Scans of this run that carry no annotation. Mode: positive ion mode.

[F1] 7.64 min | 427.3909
strong (>30%): 324.3259
medium (5-30%): 325.3308 154.0498 228.0859
weak (<5%): 210.0775 335.1881 144.0842 180.0652 395.1931 350.6702 95.0884 394.6863 326.3355 410.3100

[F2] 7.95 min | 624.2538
strong (>30%): 622.0284
medium (5-30%): 605.2394 540.0057 545.2174 573.2123 624.2526
weak (<5%): 606.2422 477.9904 558.0167 546.2201 393.9718 475.9938 529.2212 564.2350 574.2177

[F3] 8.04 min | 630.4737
strong (>30%): 630.4717
medium (5-30%): 568.4704 149.0631 586.4880 270.3178 151.0764 542.4868 569.4793 163.0748 164.0719
weak (<5%): 177.0909 543.4981 595.4354 551.4518 137.0641 150.0650 147.0483 612.4597 111.1143

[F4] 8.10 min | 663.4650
strong (>30%): 663.4643 519.4050
medium (5-30%): 520.4061 525.4155
weak (<5%): 521.4106 561.2449 184.0730 497.4221 526.4182 337.2736 147.1164 642.4120 95.0856 660.4125 661.3635 661.4225 239.2392 183.1363 226.1772 81.0720 165.1314 617.3775 361.1432 201.1479 257.1700 135.1174 380.1829 362.1715

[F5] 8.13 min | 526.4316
strong (>30%): 133.0874 327.1997 89.0617 177.1129
medium (5-30%): 328.2009 239.1476 283.1755 134.0927 178.1176 195.1260

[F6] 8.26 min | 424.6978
strong (>30%): 154.0506 228.0882
medium (5-30%): 210.0782 394.6872 138.0540 138.0900 180.0665 229.0899 164.0706 260.1229 155.0568 243.1207 364.1844 192.0680 319.6560 363.6881

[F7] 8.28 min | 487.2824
strong (>30%): 255.1360 485.1114
medium (5-30%): 256.1382 256.2659 205.0459 273.1459 487.2823 95.0856 121.1040 485.3208 107.0841
weak (<5%): 485.3649 148.9962 255.0901

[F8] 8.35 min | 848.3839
strong (>30%): 621.3078 622.3094
medium (5-30%): 845.4939 623.3134 846.5045 184.0750 561.2760 228.0888
weak (<5%): 317.0939 848.3887

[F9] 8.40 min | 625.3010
strong (>30%): 622.0286
medium (5-30%): 623.0319 540.0069 477.9884
weak (<5%): 558.0173 393.9705 475.9957 455.9887 623.2857 331.9564

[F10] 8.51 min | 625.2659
strong (>30%): 622.0282 625.2656
medium (5-30%): 623.0320 538.2586 540.0055 565.2446 566.2515 539.2599
weak (<5%): 466.2353 477.9897 558.0155 521.2569 581.2741 451.2121 607.2529 493.2570 393.9711 465.2291 608.2599 567.2514 541.0087 455.9859 475.9929 492.2169 452.2218 413.9758 537.2504 503.2446

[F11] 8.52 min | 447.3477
strong (>30%): 447.3476
medium (5-30%): 195.0658 223.0967 237.1132 251.1271 209.0806 265.1436 181.0497 321.2069 293.1746
weak (<5%): 279.1591 445.3274 307.1902 196.0682 238.1179 335.2164 224.1002 280.1634 183.0666 349.2419 210.0858 252.1353 363.2563 266.1475 391.2809 165.0931 431.3576 199.0601

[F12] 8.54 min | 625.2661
strong (>30%): 622.0281
medium (5-30%): 623.0320 540.0050 477.9890
weak (<5%): 558.0164 475.9944 393.9701 625.2627 541.0079 455.9868 413.9772 415.9706 538.2548

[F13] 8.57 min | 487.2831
strong (>30%): 255.1360
medium (5-30%): 256.1402 273.1455 485.3293 203.0313 454.3401 274.1518
weak (<5%): 455.3331 203.0654 306.2822

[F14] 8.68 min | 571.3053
strong (>30%): 571.3019
medium (5-30%): 339.1546
weak (<5%): 159.1143 447.2909 237.1659 147.1180 131.0871 527.3292 184.0714 389.2550

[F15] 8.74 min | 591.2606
strong (>30%): 591.2603
medium (5-30%): 533.2546 589.2435 531.2395 532.2441 534.2575
weak (<5%): 487.2518 505.2248 529.2250 460.2267 461.2368 565.2761 488.2552 473.2366 530.2288 564.2403 447.2194 485.2315 506.2284 535.2601 518.2347 492.2549 561.2469 474.2407 519.2393 515.2431 486.2356 475.2440

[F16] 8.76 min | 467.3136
strong (>30%): 187.0374
medium (5-30%): 467.3103 188.0423 341.3080
weak (<5%): 205.0474 155.0103 98.9860 183.0416 165.0921 342.3060 95.0885 127.0161 339.2863 465.3988

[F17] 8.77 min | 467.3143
strong (>30%): 187.0376
medium (5-30%): 467.3122 341.3027 183.0433 188.0408 205.0496 155.0103
weak (<5%): 342.3095 135.1168 303.2623 127.0170 133.0651 339.2924 109.1012

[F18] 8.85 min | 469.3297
strong (>30%): 187.0374
medium (5-30%): 469.3297 188.0414
weak (<5%): 205.0471

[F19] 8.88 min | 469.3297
strong (>30%): 187.0374
medium (5-30%): 469.3290 188.0409 205.0477

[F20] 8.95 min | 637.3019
strong (>30%): 637.3021 565.2459
medium (5-30%): 566.2492 580.2678 619.2918 577.2778 559.2686 480.2508 620.2930 581.2685 465.2282 635.3788
weak (<5%): 607.2618 560.2789 521.2575 635.4677 578.2938 466.2298 608.2499 609.2975 188.0718 504.2589 567.2512 591.2692 481.2610 147.0455 561.2230 561.2890

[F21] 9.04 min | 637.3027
strong (>30%): 637.3019 559.2696
medium (5-30%): 560.2736 591.2593 577.2836 531.2380 619.2885 549.2490 578.2847 592.2608
weak (<5%): 561.2805 635.2863 635.4818 532.2406 609.2715 473.2334 620.2922 550.2481 405.3376 593.2718 575.2632 460.2235 283.2685 503.2382 621.2960 533.2499 562.2877 486.2079

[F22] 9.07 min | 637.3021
strong (>30%): 635.2864 575.2655
medium (5-30%): 637.2993 576.2695 607.2908 559.2709
weak (<5%): 547.2703 577.2753 560.2737 603.2606 548.2726 635.4517 608.2937

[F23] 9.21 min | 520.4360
strong (>30%): 520.4364 502.4265
medium (5-30%): 503.4289 456.4172
weak (<5%): 504.4303 474.4297 458.4394 70.0670 457.4113 518.3770 518.4298 475.4333 501.4026

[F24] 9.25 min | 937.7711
strong (>30%): 433.3665 279.1954 451.3785 293.2127 265.1804 307.2278 251.1663 335.2581 321.2420
medium (5-30%): 434.3683 349.2742 363.2927 452.3813 237.1493 469.3915 294.2137 247.1670 275.2037 261.1868 280.1994 135.1196 415.3649 223.1319 289.2149 303.2371 377.3064 308.2320 317.2492

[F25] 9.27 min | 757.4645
strong (>30%): 184.0745 277.1803 613.4468 614.4492
medium (5-30%): 137.0607 249.1867 278.1840 351.2168 337.2730 231.1743 615.4564 631.4553 295.1911
weak (<5%): 203.1813 111.0453 183.0434 632.4605 250.1887 185.0784 221.1894 338.2787 165.0922 138.0621 352.2238

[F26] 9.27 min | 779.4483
strong (>30%): 653.4376 779.4470 654.4422
medium (5-30%): 184.0745 655.4440 671.4441 277.1802
weak (<5%): 589.4540 499.2084 335.1875 317.1745 635.4901 373.1982 485.2668 249.1865 351.2100 148.9957 319.1930 777.4552 278.1893 590.4489 615.4512 672.4765 439.2223 146.9848

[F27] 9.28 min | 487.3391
strong (>30%): 221.0425 255.1369 487.3406
medium (5-30%): 273.1446 485.3858 256.1446 222.0492 469.3384 263.1326 485.3306

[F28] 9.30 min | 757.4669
strong (>30%): 184.0743 277.1804 613.4459
medium (5-30%): 614.4501 137.0603 249.1863 278.1829 185.0774 231.1764 615.4554
weak (<5%): 351.2168 337.2765 631.4527 295.1877 250.1860 632.4567 203.1800

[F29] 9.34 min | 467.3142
strong (>30%): 187.0377
medium (5-30%): 467.3156 181.0510 139.0406 188.0398 205.0479 153.0541
weak (<5%): 431.3526 303.0523 127.0351 119.0828 121.1013 303.2650

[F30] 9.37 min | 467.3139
strong (>30%): 187.0371
medium (5-30%): 181.0506 139.0404 467.3139 431.3544 188.0412 205.0480
weak (<5%): 432.3614 182.0557 107.0887 153.0539 403.3666 339.2936 291.2346 187.1517 109.1055 429.3417 111.1165 119.0880 411.3181 111.0448 319.2633

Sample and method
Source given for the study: food metagenome
Acquired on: maXis
Method: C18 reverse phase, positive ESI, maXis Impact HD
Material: food
Extract: ethanol-water
Study: GFOP - Food - Plate1-26;28
